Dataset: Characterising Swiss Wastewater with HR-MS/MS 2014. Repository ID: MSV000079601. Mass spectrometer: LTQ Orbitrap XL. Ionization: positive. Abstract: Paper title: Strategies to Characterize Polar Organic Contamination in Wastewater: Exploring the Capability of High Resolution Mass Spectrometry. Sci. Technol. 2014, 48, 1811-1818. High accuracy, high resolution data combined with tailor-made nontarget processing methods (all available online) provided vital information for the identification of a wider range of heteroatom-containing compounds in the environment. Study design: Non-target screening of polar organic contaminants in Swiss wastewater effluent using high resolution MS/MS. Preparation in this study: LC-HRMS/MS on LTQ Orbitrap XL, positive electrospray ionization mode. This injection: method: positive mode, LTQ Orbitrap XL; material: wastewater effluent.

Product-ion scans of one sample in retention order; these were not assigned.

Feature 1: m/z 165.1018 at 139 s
52.030 | 57; 57.952 | 72; 66.076 | 80; 90.996 | 63; 105.033 | 1000; 123.091 | 568; 148.075 | 360; 150.043 | 99; 165.103 | 170

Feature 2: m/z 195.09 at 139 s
86.923 | 31; 90.918 | 40; 91.880 | 64; 95.967 | 28; 102.033 | 33; 106.978 | 67; 108.909 | 71; 110.008 | 58; 123.884 | 30; 125.031 | 26; 130.983 | 54; 132.952 | 820; 133.934 | 22; 134.939 | 69; 135.927 | 122; 136.886 | 61; 137.903 | 634; 139.001 | 25; 149.034 | 86; 149.953 | 78; 151.014 | 172; 152.048 | 97; 153.015 | 48; 162.975 | 33; 163.921 | 34; 167.076 | 111; 176.939 | 1000; 177.926 | 285

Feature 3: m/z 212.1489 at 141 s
95.954 | 12; 121.872 | 13; 125.890 | 31; 126.968 | 12; 135.918 | 108; 137.863 | 16; 141.872 | 15; 149.949 | 12; 151.947 | 35; 152.850 | 17; 153.928 | 51; 165.925 | 204; 167.043 | 21; 168.022 | 22; 168.951 | 15; 169.962 | 239; 175.959 | 23; 179.996 | 59; 184.041 | 27; 193.951 | 649; 194.960 | 1000

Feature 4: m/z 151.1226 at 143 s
71.000 | 29; 72.950 | 54; 84.034 | 655; 92.995 | 101; 94.958 | 285; 96.991 | 139; 98.129 | 80; 106.888 | 71; 108.000 | 19; 110.114 | 48; 111.010 | 123; 111.958 | 35; 120.939 | 779; 122.046 | 65; 122.833 | 31; 125.015 | 312; 135.045 | 1000; 136.000 | 808

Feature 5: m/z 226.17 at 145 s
107.888 | 28; 125.046 | 33; 125.982 | 32; 136.007 | 22; 140.042 | 39; 141.891 | 66; 147.910 | 26; 148.907 | 27; 151.992 | 94; 153.913 | 37; 164.970 | 39; 165.965 | 117; 166.948 | 58; 167.935 | 20; 169.956 | 673; 180.006 | 285; 181.023 | 54; 182.098 | 37; 182.963 | 54; 183.972 | 527; 189.945 | 101; 190.923 | 26; 194.135 | 110; 194.955 | 838; 196.988 | 24; 198.031 | 80; 207.924 | 1000; 208.927 | 318

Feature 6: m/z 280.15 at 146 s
88.017 | 51; 161.998 | 51; 172.099 | 32; 172.956 | 32; 174.828 | 70; 176.028 | 35; 177.032 | 26; 180.014 | 59; 187.944 | 80; 189.989 | 30; 190.926 | 395; 194.006 | 234; 195.052 | 42; 206.052 | 33; 211.930 | 108; 217.949 | 63; 219.984 | 192; 221.021 | 80; 222.025 | 41; 234.032 | 118; 235.020 | 131; 235.953 | 94; 244.038 | 64; 245.036 | 34; 247.957 | 454; 252.038 | 38; 261.972 | 1000; 263.014 | 277

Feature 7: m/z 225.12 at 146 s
80.959 | 23; 96.919 | 29; 99.970 | 44; 124.958 | 161; 138.959 | 68; 144.027 | 42; 145.032 | 48; 150.993 | 40; 152.025 | 25; 152.942 | 41; 153.914 | 22; 160.842 | 56; 162.954 | 159; 165.022 | 225; 166.013 | 107; 167.061 | 42; 177.087 | 22; 178.963 | 793; 180.008 | 81; 181.080 | 98; 182.079 | 31; 183.068 | 94; 188.942 | 50; 193.041 | 138; 193.994 | 47; 196.975 | 135; 206.985 | 1000; 208.028 | 220

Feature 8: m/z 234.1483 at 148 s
71.890 | 382; 85.922 | 153; 99.945 | 171; 118.914 | 82; 132.911 | 106; 133.986 | 29; 138.955 | 25; 146.048 | 62; 146.886 | 1000; 148.046 | 127; 159.989 | 71; 161.982 | 27; 171.925 | 50; 173.965 | 66; 175.022 | 122; 175.975 | 96; 187.889 | 127; 189.024 | 40; 189.983 | 73; 192.061 | 62; 197.891 | 27; 199.070 | 29; 202.080 | 50; 202.963 | 27; 203.997 | 49; 205.924 | 103; 215.971 | 816; 216.950 | 214

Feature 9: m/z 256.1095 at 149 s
87.899 | 287; 111.976 | 35; 138.948 | 125; 159.879 | 103; 160.979 | 69; 165.873 | 35; 166.868 | 698; 168.932 | 65; 179.949 | 61; 182.029 | 32; 183.876 | 42; 191.917 | 121; 194.023 | 44; 196.075 | 69; 197.132 | 60; 200.007 | 49; 207.979 | 239; 209.982 | 57; 211.059 | 66; 212.033 | 131; 213.010 | 43; 220.043 | 144; 221.049 | 41; 223.979 | 418; 228.091 | 49; 238.009 | 1000; 238.903 | 285; 240.995 | 57

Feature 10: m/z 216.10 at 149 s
80.943 | 27; 95.876 | 495; 120.891 | 1000; 124.093 | 18; 126.956 | 25; 130.940 | 21; 142.123 | 24; 145.930 | 39; 148.051 | 17; 150.944 | 48; 152.056 | 64; 154.109 | 45; 155.997 | 117; 157.975 | 30; 160.036 | 20; 168.006 | 18; 170.061 | 98; 171.007 | 17; 172.072 | 30; 173.893 | 205; 180.147 | 36; 180.985 | 20; 183.922 | 206; 185.117 | 57; 185.943 | 23; 187.947 | 63; 198.048 | 383; 198.887 | 309

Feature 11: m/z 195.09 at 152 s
88.892 | 1000; 91.973 | 17; 95.012 | 20; 96.916 | 18; 106.877 | 116; 108.954 | 17; 109.912 | 30; 112.071 | 18; 113.048 | 29; 123.025 | 21; 123.918 | 44; 127.037 | 25; 130.829 | 28; 132.971 | 903; 133.889 | 55; 135.013 | 43; 135.985 | 17; 136.909 | 24; 137.901 | 557; 149.079 | 64; 149.969 | 52; 150.960 | 185; 151.969 | 41; 152.935 | 28; 162.907 | 36; 167.009 | 120; 176.957 | 829; 177.850 | 168

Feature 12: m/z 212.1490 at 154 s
97.949 | 24; 99.988 | 15; 110.919 | 16; 113.872 | 15; 126.044 | 30; 135.906 | 55; 138.008 | 20; 140.027 | 33; 141.036 | 24; 150.113 | 20; 151.016 | 18; 151.948 | 42; 152.948 | 45; 154.016 | 57; 155.905 | 12; 163.026 | 17; 164.892 | 12; 165.949 | 153; 166.976 | 59; 167.898 | 39; 169.002 | 25; 169.949 | 293; 175.830 | 17; 179.959 | 117; 181.078 | 28; 184.033 | 486; 193.963 | 1000; 194.937 | 493

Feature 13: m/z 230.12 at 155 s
66.077 | 37; 73.060 | 40; 92.131 | 420; 93.901 | 37; 94.060 | 45; 94.964 | 38; 101.030 | 34; 139.110 | 56; 141.009 | 110; 144.102 | 134; 157.822 | 37; 174.054 | 58; 184.190 | 184; 186.091 | 64; 200.069 | 80; 212.139 | 257; 215.094 | 1000; 215.964 | 41; 230.117 | 753

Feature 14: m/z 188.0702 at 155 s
85.918 | 21; 96.087 | 15; 98.001 | 21; 100.979 | 117; 103.964 | 10; 107.946 | 20; 110.056 | 18; 113.917 | 37; 115.955 | 15; 122.001 | 29; 123.007 | 25; 124.948 | 26; 125.945 | 22; 128.040 | 103; 129.926 | 16; 132.035 | 21; 141.042 | 12; 141.932 | 51; 143.882 | 40; 145.875 | 345; 151.986 | 21; 153.071 | 11; 155.998 | 78; 159.999 | 147; 160.931 | 196; 169.956 | 1000; 170.890 | 473; 173.055 | 20

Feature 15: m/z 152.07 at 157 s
90.955 | 340; 109.865 | 200; 117.009 | 54; 122.012 | 19; 123.990 | 68; 133.958 | 137; 134.889 | 1000

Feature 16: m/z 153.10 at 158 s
83.969 | 422; 90.899 | 190; 92.023 | 407; 94.943 | 58; 97.083 | 12; 106.864 | 56; 109.983 | 83; 111.014 | 252; 117.931 | 118; 125.086 | 236; 134.956 | 997; 135.875 | 1000

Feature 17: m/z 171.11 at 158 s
82.919 | 20; 87.942 | 13; 88.897 | 1000; 97.024 | 43; 110.909 | 73; 112.016 | 20; 113.099 | 45; 113.927 | 11; 124.886 | 30; 126.022 | 52; 126.938 | 34; 128.028 | 14; 128.918 | 272; 138.979 | 60; 143.022 | 74; 152.925 | 306; 153.913 | 245

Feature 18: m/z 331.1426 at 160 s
123.917 | 176; 143.983 | 21; 175.920 | 95; 187.999 | 11; 201.023 | 16; 223.961 | 37; 224.993 | 25; 227.970 | 14; 245.101 | 11; 258.009 | 19; 259.069 | 23; 266.966 | 12; 269.088 | 26; 269.985 | 1000; 271.093 | 33; 272.041 | 15; 273.173 | 13; 283.072 | 14; 285.038 | 25; 286.128 | 30; 287.142 | 37; 294.965 | 38; 299.055 | 28; 300.155 | 13; 301.763 | 12; 303.070 | 33; 312.991 | 282; 314.065 | 72

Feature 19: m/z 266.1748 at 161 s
144.901 | 340; 162.910 | 33; 164.935 | 113; 178.926 | 34; 179.881 | 32; 181.133 | 31; 181.873 | 47; 191.002 | 234; 192.124 | 37; 193.093 | 29; 194.001 | 33; 195.153 | 42; 196.039 | 33; 205.953 | 33; 207.961 | 100; 209.015 | 78; 209.956 | 51; 221.988 | 129; 223.104 | 68; 224.034 | 65; 226.050 | 42; 232.035 | 86; 232.964 | 65; 236.093 | 152; 237.923 | 30; 240.066 | 59; 249.966 | 1000; 251.015 | 297

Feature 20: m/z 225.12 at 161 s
99.917 | 27; 112.016 | 34; 125.019 | 25; 126.924 | 26; 137.054 | 30; 137.859 | 31; 140.032 | 28; 151.006 | 62; 151.977 | 311; 152.963 | 29; 153.901 | 26; 163.151 | 48; 165.029 | 132; 166.013 | 51; 167.055 | 42; 168.036 | 27; 169.000 | 46; 177.029 | 25; 178.970 | 258; 180.005 | 125; 181.142 | 66; 183.025 | 63; 188.992 | 41; 192.921 | 135; 194.991 | 27; 197.073 | 78; 206.946 | 1000; 207.973 | 270

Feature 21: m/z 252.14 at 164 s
88.005 | 58; 89.909 | 145; 117.009 | 43; 118.031 | 33; 135.067 | 28; 135.988 | 33; 142.937 | 65; 148.040 | 30; 152.046 | 60; 152.973 | 40; 162.031 | 27; 162.951 | 1000; 165.985 | 102; 175.994 | 30; 178.130 | 40; 179.989 | 45; 190.088 | 30; 191.949 | 103; 193.057 | 49; 195.862 | 32; 206.128 | 137; 206.982 | 91; 207.937 | 64; 216.052 | 75; 219.900 | 84; 223.977 | 328; 234.006 | 840; 234.916 | 223

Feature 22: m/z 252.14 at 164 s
55.943 | 58; 117.069 | 468; 125.153 | 58; 152.070 | 148; 159.085 | 58; 163.075 | 1000; 166.098 | 81; 182.911 | 51; 204.912 | 69; 205.805 | 62; 208.999 | 53; 220.901 | 65; 224.142 | 70; 234.082 | 57; 234.115 | 105

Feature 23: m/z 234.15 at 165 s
85.964 | 30; 118.977 | 35; 134.038 | 28; 146.027 | 58; 146.961 | 110; 147.913 | 133; 152.041 | 41; 156.088 | 46; 160.036 | 75; 160.922 | 32; 162.021 | 30; 163.169 | 33; 164.036 | 27; 172.860 | 40; 173.980 | 83; 174.958 | 128; 175.948 | 92; 176.967 | 49; 187.931 | 143; 188.938 | 58; 190.076 | 237; 192.027 | 29; 199.071 | 66; 202.132 | 58; 203.978 | 28; 206.056 | 248; 215.957 | 1000; 216.935 | 245

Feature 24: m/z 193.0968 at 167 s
69.892 | 164; 79.916 | 71; 80.966 | 38; 88.941 | 107; 104.956 | 48; 109.958 | 37; 111.931 | 231; 113.008 | 32; 123.015 | 50; 123.970 | 32; 124.907 | 55; 127.002 | 36; 130.947 | 90; 132.941 | 171; 135.013 | 105; 136.026 | 94; 136.924 | 39; 137.885 | 926; 138.927 | 60; 149.048 | 92; 150.009 | 60; 150.967 | 85; 152.976 | 113; 162.954 | 74; 163.857 | 250; 167.003 | 121; 176.951 | 1000; 178.021 | 233

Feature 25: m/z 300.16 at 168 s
160.870 | 41; 164.936 | 36; 174.935 | 43; 182.930 | 148; 186.945 | 86; 192.951 | 77; 197.098 | 32; 198.978 | 103; 199.979 | 32; 211.030 | 37; 215.041 | 578; 218.021 | 36; 221.020 | 43; 225.010 | 197; 227.942 | 31; 241.037 | 39; 243.000 | 219; 250.122 | 32; 250.943 | 33; 253.024 | 40; 253.925 | 32; 254.988 | 36; 256.050 | 68; 265.070 | 37; 267.113 | 37; 269.034 | 260; 282.097 | 513; 282.993 | 1000

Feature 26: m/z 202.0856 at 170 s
114.992 | 18; 118.069 | 11; 124.006 | 28; 127.980 | 14; 131.869 | 17; 137.971 | 65; 138.907 | 18; 141.934 | 69; 143.015 | 15; 145.875 | 225; 156.053 | 30; 157.852 | 11; 159.064 | 15; 160.091 | 21; 166.089 | 16; 166.991 | 20; 169.918 | 43; 173.980 | 72; 183.969 | 1000; 184.933 | 176

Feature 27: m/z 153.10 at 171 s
69.103 | 41; 82.952 | 21; 83.964 | 210; 91.126 | 23; 91.904 | 29; 92.887 | 86; 107.123 | 57; 108.954 | 31; 110.935 | 109; 111.979 | 40; 124.968 | 196; 134.853 | 600; 135.874 | 1000

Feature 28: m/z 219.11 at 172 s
131.968 | 31; 132.927 | 371; 136.922 | 170; 140.034 | 41; 146.070 | 54; 147.009 | 38; 148.067 | 27; 149.020 | 69; 150.979 | 40; 154.923 | 84; 158.911 | 77; 159.878 | 123; 161.989 | 42; 163.051 | 57; 172.891 | 235; 174.015 | 86; 175.128 | 115; 175.915 | 105; 176.942 | 96; 184.057 | 29; 187.055 | 56; 188.009 | 157; 189.000 | 51; 190.922 | 107; 200.958 | 1000; 201.936 | 180; 202.957 | 140; 204.114 | 35

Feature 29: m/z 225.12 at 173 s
93.877 | 23; 99.993 | 72; 111.897 | 32; 124.892 | 39; 127.986 | 171; 135.096 | 28; 136.043 | 36; 137.855 | 43; 139.990 | 71; 147.012 | 23; 151.995 | 44; 153.110 | 65; 161.054 | 36; 163.038 | 37; 164.956 | 80; 165.866 | 37; 167.018 | 23; 177.058 | 29; 179.016 | 119; 180.026 | 50; 180.929 | 42; 181.982 | 30; 182.957 | 126; 193.133 | 48; 195.049 | 48; 196.992 | 371; 206.981 | 1000; 207.926 | 161

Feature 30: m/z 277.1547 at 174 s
128.142 | 21; 146.119 | 21; 166.005 | 19; 178.040 | 20; 179.955 | 74; 188.115 | 31; 190.943 | 32; 192.158 | 25; 194.113 | 48; 208.088 | 24; 209.960 | 70; 211.972 | 70; 215.983 | 20; 216.970 | 22; 217.983 | 80; 219.960 | 149; 221.033 | 28; 221.974 | 32; 234.033 | 142; 235.061 | 61; 236.094 | 104; 236.979 | 28; 243.885 | 59; 244.956 | 35; 247.999 | 216; 252.011 | 48; 262.030 | 1000; 263.035 | 257
